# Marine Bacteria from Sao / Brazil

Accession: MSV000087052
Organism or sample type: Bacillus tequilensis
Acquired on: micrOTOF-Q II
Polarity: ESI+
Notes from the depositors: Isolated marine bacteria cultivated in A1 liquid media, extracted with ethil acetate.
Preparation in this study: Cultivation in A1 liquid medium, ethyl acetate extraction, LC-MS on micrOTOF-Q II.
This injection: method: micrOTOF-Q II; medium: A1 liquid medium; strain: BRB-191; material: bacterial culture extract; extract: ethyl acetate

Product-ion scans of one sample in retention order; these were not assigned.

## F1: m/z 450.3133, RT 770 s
strong (>30%): 450.3118 414.3348
medium (5-30%): 415.3326 448.3802 98.0923 448.1871
weak (<5%): 287.1142 434.1745 106.0771 432.1625 319.1362 408.1760 431.2980 311.1825 348.1469 107.0863 431.3684 433.1744 104.0540 328.1093 355.1491 412.1029 147.0973 418.1863 399.2574 412.3326 395.1306 413.1794

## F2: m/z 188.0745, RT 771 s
strong (>30%): 128.0474 146.0594 129.0458
medium (5-30%): 101.0366 130.0454 102.0321 119.0492
weak (<5%): 156.0359 103.0352 126.0366 115.0500 128.1472 174.0704 95.0834 99.0232 114.0041 91.0458 148.0782 120.0476 139.0523 113.0274 105.0284 112.0471 121.0087 121.9668 169.0742 161.1066 100.0190

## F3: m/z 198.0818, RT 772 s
strong (>30%): 112.0392 113.0425
medium (5-30%): 198.0800 128.0577 154.0537 104.0569 127.0558 140.0382 114.0284 106.0402 155.0648 132.0410 119.0550 103.0460 99.0345 95.0787 135.0658 136.0447 141.0305 135.9784 156.0651 94.0233 96.0382
weak (<5%): 127.9353 156.1330 152.0549

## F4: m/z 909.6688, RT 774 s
strong (>30%): 399.3450 398.3401 400.3485
medium (5-30%): 401.3539
weak (<5%): 399.0117 399.1235

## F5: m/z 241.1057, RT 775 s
strong (>30%): 140.0512 115.0561
medium (5-30%): 168.0653 141.0563 113.0393 91.0544 116.0588 223.0882 104.0499 114.0297 128.0651 167.0590 106.0653 193.1083 118.0556 125.0727 194.0876 142.0619 224.0902
weak (<5%): 130.0594 211.0659 111.0604 143.0855 107.0582 115.8377 140.9346 141.1327 127.0799

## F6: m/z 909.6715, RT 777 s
strong (>30%): 399.3459 398.3408 400.3480
medium (5-30%): 401.3536

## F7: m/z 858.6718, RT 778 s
strong (>30%): 398.3443 399.3423
medium (5-30%): 400.3480
weak (<5%): 492.2958 387.0621 314.1782 441.2141 518.1510 396.1863 405.1139 308.0489 401.3304 411.8137 443.1376 607.1995 273.0901 331.0569 375.1398 473.1680 370.1852 429.2735 455.1346 722.2265 464.0970 651.2519 399.8459 591.5034 487.4246

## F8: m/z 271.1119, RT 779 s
strong (>30%): 257.0907 115.0526
medium (5-30%): 169.0767 116.0498 129.0654 128.0580 258.0920 155.0631 142.0684 156.0812 144.0540 117.0565 130.0665 166.0652 229.1038 170.0812 168.0822 139.0528 211.0865
weak (<5%): 167.0686 129.9931 106.0627 140.0538 143.0596 141.0589 133.0654 99.0408 104.0524

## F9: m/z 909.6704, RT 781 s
strong (>30%): 399.3451 398.3414 400.3479
weak (<5%): 401.3514

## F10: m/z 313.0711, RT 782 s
strong (>30%): 313.0745
medium (5-30%): 298.0515 294.1099 294.0394
weak (<5%): 269.0435 124.0194 116.0621 105.0639 299.0463 283.0941 125.0624 298.1969 300.0139 270.1483 133.1189 108.9991 106.0618 152.0028 121.9972 224.0610 310.3072 257.1028 279.1414 101.0567 95.0411 253.1004 296.1852 297.0331

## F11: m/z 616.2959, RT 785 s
strong (>30%): 314.1714 413.2412 398.3383
medium (5-30%): 399.3366 282.1472 315.1697 602.3046 300.1846 303.1296 121.0253 100.0332 296.1548 414.2278 616.2997 132.1048 142.0652 432.1563 603.3013 476.1704 284.1163 311.1415
weak (<5%): 107.0490 304.1285 309.2036 275.1611 327.1210 485.2102 283.1515

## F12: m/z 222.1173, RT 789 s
strong (>30%): 106.0627 91.0511
medium (5-30%): 94.0571 103.0474 95.0782 122.0958 109.0970 107.0488 133.0810 134.0988 118.0682 105.0673 115.0837 138.0901 128.0110 119.0709 146.0839 176.1095 104.0493 108.0712 174.0616 125.0191 163.1151
weak (<5%): 108.9570 117.1027 92.9944 141.8200 110.0658

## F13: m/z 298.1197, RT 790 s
strong (>30%): 284.1022 256.1085
medium (5-30%): 298.1215 266.0950 285.1054 156.0710 267.1066 125.0574 179.0627 140.0773 279.1409
weak (<5%): 154.0722 257.1136 286.1349 107.0508 99.0396 282.1162 129.0571 115.0550 283.8752 169.0734 281.1790 282.2052 146.0632 259.0953 280.1805 134.0843 239.0754

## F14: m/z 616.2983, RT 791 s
strong (>30%): 314.1738 413.2435 602.3198 414.2445 282.1466 398.3408
medium (5-30%): 303.1353 315.1734 100.0393 300.1900 296.1530 304.1307 399.2632 132.1038 121.0289 307.1477 275.1367 268.1614 326.1576 299.1180 114.0927 376.1769 452.1427 614.2903 305.1252 320.1851 371.1513 320.0757

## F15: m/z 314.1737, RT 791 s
strong (>30%): 314.1760 256.1332
medium (5-30%): 107.0578 121.0703 297.2009 312.1932 134.0651 91.0534 269.1144 270.1570 109.0809 233.1594 125.0427 258.1038 295.1110 280.1480 299.1736 142.0600 132.0662 296.0590 279.2139 92.0502 105.0674 268.1519
weak (<5%): 106.0691 119.0834 122.0621 241.0573

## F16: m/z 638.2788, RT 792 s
strong (>30%): 638.2865
medium (5-30%): 622.2805 454.1679 297.1126 398.3318 343.1230 455.1626 106.0646 314.1825 335.1579
weak (<5%): 321.1924 401.1520 488.7318 525.1946 532.2125 501.1670 456.1619 317.1819 344.1502 386.1535 618.2888 345.1347 329.1241 336.1324 426.2277 302.1458 623.2547 374.0395

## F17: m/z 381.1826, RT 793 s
strong (>30%): 106.0662
medium (5-30%): 118.0624 313.1277 363.1696 379.1909 345.1629 295.1174 269.1120 349.1571
weak (<5%): 331.1359 115.0529 303.1533 346.1619 304.1445 142.0641 164.0697 271.1188 314.1317 116.0522 364.2018 107.0832 108.0766 272.1280 156.0725 268.0952 283.1349 365.1621 285.1341

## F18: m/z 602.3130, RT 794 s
strong (>30%): 300.1906 399.2543
medium (5-30%): 600.3297 400.2537 320.1225 106.0756 574.3250 323.2031 381.2482 351.1044 314.1606 295.0955 315.1566 489.2238 268.1560 476.1750 472.1815 303.1403 454.1801 309.1712 308.1642 282.1704 427.2008 569.1497 132.1085 401.1969 586.1865 117.0691

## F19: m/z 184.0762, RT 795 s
strong (>30%): 126.0355 103.0583 110.9891 121.1033 115.0470 139.1635 119.0492 155.0592 157.0791 130.0622 112.0134 142.0615 128.0488 140.0283 99.0228 122.0898
medium (5-30%): 97.9627

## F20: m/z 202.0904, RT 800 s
strong (>30%): 115.0526 102.0436 117.0574 143.0730
medium (5-30%): 128.0503 116.0590 103.0488 129.0788 89.0374 101.0443 119.0697 90.0408 105.0656 142.0657 158.0863 146.1152 107.0799 141.0614 144.8977 159.1100 157.0826
weak (<5%): 116.9381 102.1244

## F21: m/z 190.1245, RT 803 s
strong (>30%): 131.0852 91.0502 115.0517
medium (5-30%): 116.0571 92.0531 129.0668 103.0600 132.0839 105.0617 128.0564 145.0839 102.0502 146.0748 104.0521 148.1095 95.0851 130.0800
weak (<5%): 105.8596 122.0957 133.0443 143.0605 90.9641 117.0765 134.0312 92.9383 99.0824 51.9211 117.9610

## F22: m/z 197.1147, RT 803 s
strong (>30%): 117.0507 115.0577 125.0678 89.0358
medium (5-30%): 91.0527 90.0378 116.0586 99.0200 133.1524 109.0891 52.9438 142.0523 120.0587 97.9956 107.0469 121.0739 113.0419 95.0548 115.1432
weak (<5%): 168.1057 195.0809 166.1572

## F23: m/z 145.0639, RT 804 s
strong (>30%): 91.0538 112.0117 126.0504 115.0428 113.0352 120.8781
medium (5-30%): 117.1198

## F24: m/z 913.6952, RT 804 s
strong (>30%): 401.3538 400.3644 402.3763
medium (5-30%): 686.1744 592.2650 899.3838 288.0989 521.1611 898.7902 274.1153 494.1842 589.2441 739.3567 897.2078 510.1830 476.1846 458.1187 497.1207 282.0793 404.1532 525.1608 539.2648 348.1382 391.1997 394.1854 449.2643 370.1826 403.1967

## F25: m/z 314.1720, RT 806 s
strong (>30%): 314.1692
medium (5-30%): 256.1263
weak (<5%): 106.0583 257.1274 270.1073 296.1131 294.1557 122.0825 297.1289 312.1477 258.1305 283.1141 121.0706 280.0380 107.0689 226.1886 278.2611 110.0728 140.0722 97.0387 255.0893 265.1296 267.0298 133.0785 114.0561 102.0571 108.0887 149.0806

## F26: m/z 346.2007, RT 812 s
strong (>30%): 285.1391 286.1467 106.0634
medium (5-30%): 328.1771 269.1046 270.1109 105.0665 344.1837 272.1651 115.0512 267.1193 300.1270 144.1014 268.1036 103.0504 256.0980 123.0670 121.0983
weak (<5%): 326.1489 130.0797 135.0500 128.0745 107.0574 288.1830 155.1188 275.1213 253.0728 266.0866

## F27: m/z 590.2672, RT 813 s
strong (>30%): 450.1822 451.1819
medium (5-30%): 452.1749 588.3088 263.1084 408.1414
weak (<5%): 283.0934 314.1810 457.1489 554.2224 573.2261 340.1095 357.0916 397.1403 552.1805 308.0905 109.0633 277.0884 539.2885 319.1767 471.2156 262.0657 292.0526 126.1223 279.1539 101.0309 307.1288 319.2695

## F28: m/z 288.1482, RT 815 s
strong (>30%): 106.0639
medium (5-30%): 107.0644 273.0976 113.1025
weak (<5%): 274.1010 148.0810 272.1473 261.1952 103.0618 270.1235 121.0879 132.0425 269.1234 146.0567 109.0949 286.1569 112.0730 276.1664 91.0456 96.0773 160.1162 212.1786 258.0951 116.0453 114.0477 202.1788 92.0523 128.0624

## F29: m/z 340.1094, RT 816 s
strong (>30%): 322.1019
medium (5-30%): 323.1211 304.0803 324.1088 338.1971 142.0513 281.1660 158.0611 108.0497 308.1269 285.1676 112.0837 255.0757 247.0973 294.0643 321.9571 109.0667 160.0694 91.0519 147.0795 170.1324 279.0696 307.2291 308.2357 104.0538 118.0985 310.1332 321.3058

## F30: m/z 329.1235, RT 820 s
strong (>30%): 329.1277 125.0569 141.0900 312.1575 285.1203 313.1310 287.1088 139.0715 268.1013 327.2033 110.0569 277.0840 123.0754 95.0837
medium (5-30%): 106.0713 311.1149 269.0933 167.0689 267.1105 286.1452 314.2013 272.1569 310.2429 148.0697 266.1369 183.0705 281.0834 288.1339

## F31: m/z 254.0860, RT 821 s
strong (>30%): 152.0638 179.0767 153.0672 168.0741
medium (5-30%): 94.0593 121.1241 108.0801 106.0644 150.0993 181.0884 113.0313 196.1647 109.0648 146.0828 101.0492 103.9688 132.0942 126.0398 107.0701 133.0702 149.0757 144.0921 157.8749 111.0500 96.0476 98.1158 105.0624 91.0424

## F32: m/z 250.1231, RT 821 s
strong (>30%): 106.0672 134.0457
medium (5-30%): 108.0422 182.0632 140.0210 105.0691 109.0429 110.0660 107.0376 149.9955 113.0569 135.0456 104.0464 165.0143 130.0797 135.0927 125.0006 123.0974 115.0464 120.0729 129.0559 148.0767 118.0643 109.0977

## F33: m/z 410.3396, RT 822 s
strong (>30%): 410.3412
weak (<5%): 108.0827 110.0804 106.0636 396.1768 98.0943 105.0714 394.1688 408.2754 270.1056 269.1108 109.1014 365.2959 289.2217 328.2686 348.2063 179.9700 347.2078 271.1142 96.0084 286.1103 107.0650 330.1290 376.9260 131.0865 306.1118 336.1425 309.1289

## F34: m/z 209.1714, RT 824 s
strong (>30%): 121.0754 122.0836 123.0853 94.0601 153.1021 135.0886 115.0575 108.0659 107.0641
medium (5-30%): 95.0547 133.0766 104.0430 105.0506 92.0483 109.0743 93.0564 120.0779 134.0874 136.0946 139.0806 106.0517 191.1611 118.0625 112.0628 111.0332 117.0592 132.0976 97.9934

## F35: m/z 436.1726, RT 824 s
strong (>30%): 436.1732 418.1680 419.1606 299.1343
medium (5-30%): 434.2476 261.1028 110.0593 341.1203 408.1797 323.1152 416.1848 278.0649 370.1428 107.0930 263.1204 133.1062 271.1135 293.0699 335.0325 106.0597 126.0352 272.0938 421.1588 261.2021 266.2130 275.1775 416.0874 400.1578

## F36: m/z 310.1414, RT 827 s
strong (>30%): 310.1425
medium (5-30%): 106.0654 291.1291 156.0583 128.0472 107.0681
weak (<5%): 136.0795 130.0565 268.1100 108.0817 293.1277 146.0565 174.0521 104.0440 129.0517 265.1264 290.2199 292.1585 135.1115 125.0566 101.0571 121.1052 170.0756 103.0698 111.0436 157.0555 93.0644 122.0551

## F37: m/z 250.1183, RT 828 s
strong (>30%): 106.0705 108.0531 134.0456 116.0523 107.0324 111.0584 137.0383 97.0159 98.0578 128.0450 130.0591 131.0829 107.0798 122.0562 123.0200 125.0856 94.0594 101.0675
medium (5-30%): 121.0919 91.0576 97.8791 143.0402

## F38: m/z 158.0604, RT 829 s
strong (>30%): 115.0560 130.0664 102.0267
medium (5-30%): 128.0584 142.0712

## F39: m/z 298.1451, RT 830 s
strong (>30%): 158.0612 130.0647 146.0601 128.0480
medium (5-30%): 103.0537 159.0634 129.0497 131.0680 147.0618 298.1465
weak (<5%): 104.0532 160.0705 102.0460 141.0877

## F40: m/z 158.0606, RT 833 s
strong (>30%): 115.0575 142.0669
medium (5-30%): 89.0276 102.9606 136.9324

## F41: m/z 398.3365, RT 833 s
strong (>30%): 98.0936
medium (5-30%): 99.0956 396.3250 107.0829
weak (<5%): 126.1308

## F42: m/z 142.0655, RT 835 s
strong (>30%): 115.0573 113.0265
medium (5-30%): 126.0343 142.0630 103.0554

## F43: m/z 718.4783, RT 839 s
strong (>30%): 160.0769 142.0654
medium (5-30%): 271.1205 289.1332 307.1443 161.0825 324.1716 341.2855 143.0682 359.2919 290.1351 259.1286
weak (<5%): 272.1215 328.1536 308.1559 412.3391 325.1790 398.3361 342.2933 115.0513 323.1127 321.1502 270.1133 310.1496 106.0614 329.1122 360.2980 291.1382

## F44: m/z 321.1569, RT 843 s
strong (>30%): 142.0673 115.0553 160.0775
medium (5-30%): 301.1383 302.1376 143.0671 144.0737 132.0863 257.1122 303.1263 273.1304 105.0667 305.1068 304.0946 275.1193 130.0692 269.1059 282.1277 283.1167 120.0786 136.0761 284.1575 117.0634
weak (<5%): 91.0517 321.1562 271.1205 319.1942 274.1691

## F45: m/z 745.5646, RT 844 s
strong (>30%): 333.2430 315.2316 297.2207 359.2898 334.2427
medium (5-30%): 341.2841 279.2096 298.2231 316.2366 321.1567 377.3056 353.1483 727.5605 323.2715 301.1159 360.2932 426.2118 95.0844 351.2512 121.0891 354.1754 314.2420 396.1453 335.1687 309.1941
weak (<5%): 383.3373 462.1970 271.2118

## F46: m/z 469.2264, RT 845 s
strong (>30%): 305.1265 269.1009
medium (5-30%): 467.2419 270.1064 105.0702 306.1375 309.1244 257.0983 287.1104 268.0975 408.2145 434.1838 290.1033 304.1245 331.1409 403.1655 288.1179 398.1666 453.2224 397.1375 355.1208 382.1411 321.1588 381.3287 435.1928 284.1100 348.1659 448.3158

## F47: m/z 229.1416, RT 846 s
strong (>30%): 103.0514 107.0510 105.0681 108.0603 104.0357 198.0833 115.0923 113.0968
medium (5-30%): 91.0480 136.0903 109.0612 113.0304 169.0845 212.1032 123.0886 214.1164 144.0712 143.0554 196.0920 116.0482 121.0563 157.0486 194.0966 135.0999 145.0575 155.0768 122.0601 125.0543

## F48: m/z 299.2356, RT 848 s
strong (>30%): 106.0638 130.0657 255.1189 258.1070 280.1338 284.0739 111.9753 168.0842 283.1874 282.1283 270.1488 159.1221 136.0228 147.0037 171.1350 146.0591 266.0811
medium (5-30%): 263.1783 158.0758 297.1965 271.1558 279.1486 273.1909 281.1302 235.2282 267.7433 296.7200 159.9519

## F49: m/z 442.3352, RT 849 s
strong (>30%): 117.0902 279.1491 280.1489 425.2931 288.1324 426.3026 422.3462 91.0478 143.0676 304.1086 369.2402 110.0614 301.0922 378.2134 423.0392 310.2577 425.1462
medium (5-30%): 118.0832 426.1996 408.1747 388.2612 105.0625 103.0475 376.1073 399.1920 107.0609 291.2083 353.2388

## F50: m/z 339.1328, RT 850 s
strong (>30%): 306.1369 275.1191
medium (5-30%): 257.1091 277.1016 307.1421 256.0970 259.0903 276.1180 258.1072 278.1035 255.0940
weak (<5%): 106.0612 320.2539 308.1406 286.1120 105.0665 273.0963 304.1318 260.1020 321.1631 300.1102 324.1324 293.1121 306.9345 296.0964 274.8999 323.2661 291.1055

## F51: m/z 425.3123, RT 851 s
strong (>30%): 106.0731 332.1299 371.2456 314.1492 330.1683 389.2545 270.1093 308.1195 392.2434 407.3479 410.2514 321.1480 360.1866 406.2147 393.1452 311.1312 265.2360 135.1005 273.1265 391.2792 319.1375 395.1489
medium (5-30%): 117.0796 391.1125 305.2517 382.3473 335.1127 373.2830
